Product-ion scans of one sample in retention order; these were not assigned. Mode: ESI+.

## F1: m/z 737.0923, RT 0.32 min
644.011 7
623.037 17
622.029 100
203.054 4
116.071 23

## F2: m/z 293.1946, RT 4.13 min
257.117 12
252.109 5
249.119 14
248.118 69
231.112 7
230.107 100
212.095 45
202.128 7
194.087 12
193.122 10
189.077 5
175.064 11
157.054 7
72.083 22

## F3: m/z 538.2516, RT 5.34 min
538.250 100
520.239 15
502.232 11

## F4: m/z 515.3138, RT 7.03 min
515.314 6
485.777 4
479.333 4
478.332 11
460.251 13
459.249 100
313.274 24
240.098 3
198.968 3
184.073 8
180.958 4
146.982 19
104.108 42
86.099 4

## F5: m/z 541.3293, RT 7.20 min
511.802 3
504.346 4
504.278 3
486.267 16
485.264 100
475.216 4
397.300 3
339.292 17
212.052 3
184.073 3
164.992 4
146.983 14
104.108 26

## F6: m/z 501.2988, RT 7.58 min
495.239 10
478.233 4
477.228 20
462.267 16
461.265 100
443.254 10
381.302 4
364.975 6
342.309 8
341.306 44
308.945 8
228.978 4
195.003 13
120.968 8

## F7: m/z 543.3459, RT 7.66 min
543.344 6
514.315 3
513.812 5
507.365 3
506.360 10
488.282 13
487.281 100
443.252 3
342.309 3
341.306 24
146.983 13
105.112 3
104.108 38
86.099 4

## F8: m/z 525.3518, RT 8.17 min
525.352 100
184.071 9

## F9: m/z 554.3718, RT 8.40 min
554.371 100

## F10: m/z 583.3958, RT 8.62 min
583.394 100
505.337 3

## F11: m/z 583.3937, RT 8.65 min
583.394 100

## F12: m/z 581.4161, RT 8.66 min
447.289 100
389.254 98

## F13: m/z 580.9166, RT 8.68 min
447.299 72
389.251 100

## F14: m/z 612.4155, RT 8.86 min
612.413 100
389.251 2

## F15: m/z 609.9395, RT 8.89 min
447.298 100

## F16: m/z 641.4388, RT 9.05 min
641.936 70
641.434 100

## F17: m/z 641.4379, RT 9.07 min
641.436 100
505.329 2
175.130 2

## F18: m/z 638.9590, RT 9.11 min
331.212 100
242.842 93

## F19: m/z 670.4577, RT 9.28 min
670.457 100
563.372 2

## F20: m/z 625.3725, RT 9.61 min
623.033 25
622.030 100
558.019 4
540.006 11
477.989 5
475.993 2
455.990 2
413.979 2
393.970 3

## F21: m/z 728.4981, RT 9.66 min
728.498 100
184.887 3
184.076 15

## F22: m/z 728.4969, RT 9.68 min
728.498 100
389.250 3
184.074 27

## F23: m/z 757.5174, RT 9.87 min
757.520 100
618.522 3
617.515 5
585.490 3
342.774 4
184.074 10

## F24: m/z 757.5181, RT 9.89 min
757.519 100
617.523 9
597.482 3
585.490 5
184.889 4
184.074 12

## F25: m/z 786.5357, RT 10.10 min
786.537 100
284.816 15
184.075 67
125.003 5

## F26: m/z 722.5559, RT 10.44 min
722.555 100
203.054 1

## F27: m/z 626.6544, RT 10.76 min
625.038 8
624.032 56
623.032 100
541.009 16
540.008 5
477.994 8
476.996 6
476.003 6
456.995 5
284.810 8
190.899 13

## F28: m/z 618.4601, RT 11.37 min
615.578 5
562.508 7
561.506 28
560.504 100
558.014 5
540.007 22
477.991 8
475.997 6
415.972 5
413.979 3
393.973 5
351.957 3
331.948 3
80.949 7

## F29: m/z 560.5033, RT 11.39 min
560.504 100
158.966 1

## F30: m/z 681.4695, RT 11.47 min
615.493 10
614.487 38
613.481 100

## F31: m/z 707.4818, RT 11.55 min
641.511 11
640.504 39
639.499 100
158.968 4

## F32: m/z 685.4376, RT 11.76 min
685.437 100
685.303 1

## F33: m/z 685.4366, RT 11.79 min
685.437 100

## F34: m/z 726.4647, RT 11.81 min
687.444 10
686.441 47
685.437 100

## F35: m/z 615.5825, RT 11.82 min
615.581 100
226.953 2

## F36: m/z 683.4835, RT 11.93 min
617.502 7
616.500 46
615.578 3
615.497 100
559.512 4
90.977 3

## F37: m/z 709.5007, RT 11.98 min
707.458 3
706.473 6
706.138 4
643.521 14
642.516 49
641.512 100
327.225 2
90.978 7

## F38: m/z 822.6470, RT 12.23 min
822.644 100
226.952 5
158.963 2

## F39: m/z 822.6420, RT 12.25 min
822.644 100
216.919 2

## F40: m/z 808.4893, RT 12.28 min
808.487 100
641.508 2
553.246 3
552.245 11
509.199 2
488.228 3
487.222 8
480.249 3
374.211 3
373.215 7
301.212 3
185.989 4
167.981 8
158.963 2

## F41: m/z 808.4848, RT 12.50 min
808.486 100
806.647 52
766.443 3
553.247 3
552.246 7
487.222 9
480.249 5
415.221 2
373.206 9
301.205 2
264.269 2
226.951 2
185.989 3
167.982 7

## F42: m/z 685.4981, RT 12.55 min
683.451 5
619.515 4
618.514 42
617.509 100
90.979 9

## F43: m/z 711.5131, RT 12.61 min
645.536 10
644.531 39
643.528 100
327.229 2
90.980 4

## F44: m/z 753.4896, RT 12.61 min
619.515 6
618.519 48
617.514 100
158.965 11

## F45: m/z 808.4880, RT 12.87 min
808.489 100
765.447 4
644.527 5
643.529 15
553.252 4
552.250 9
487.223 7
480.249 6
373.205 6
167.981 6

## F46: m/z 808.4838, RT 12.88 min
808.486 100
643.527 7
553.257 3
552.249 5
487.227 5
480.243 4
374.215 4
373.213 9
301.209 3
176.063 3
167.981 7

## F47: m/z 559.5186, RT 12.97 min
559.518 100
226.951 7
158.960 5

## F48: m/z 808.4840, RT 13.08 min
808.485 100
765.429 2
668.593 1
552.244 3
530.265 1
488.225 2
487.220 4
480.245 3
415.224 2
374.214 1
373.213 6
301.217 1
185.992 2
167.981 6

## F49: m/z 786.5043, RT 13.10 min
786.503 80
745.467 6
744.464 28
743.462 54
663.494 5
647.492 11
646.489 44
645.485 100
624.507 14
623.504 28
487.225 8
415.221 7
164.009 55
120.967 23

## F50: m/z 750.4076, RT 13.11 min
713.386 4
712.383 18
711.379 59
710.384 55
709.380 100
226.954 3
216.922 3
184.076 3
158.964 2

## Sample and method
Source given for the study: food metagenome
Instrument: maXis
Sample: material: Egg_whole_fried_without_fat; extract: ethanol-water (19:1); setting: solid material, frozen; method: C18 reverse phase UHPLC, ESI positive, Bruker maXis impact HD
Data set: GFOP - Food - Beverage - Data set 1
Repository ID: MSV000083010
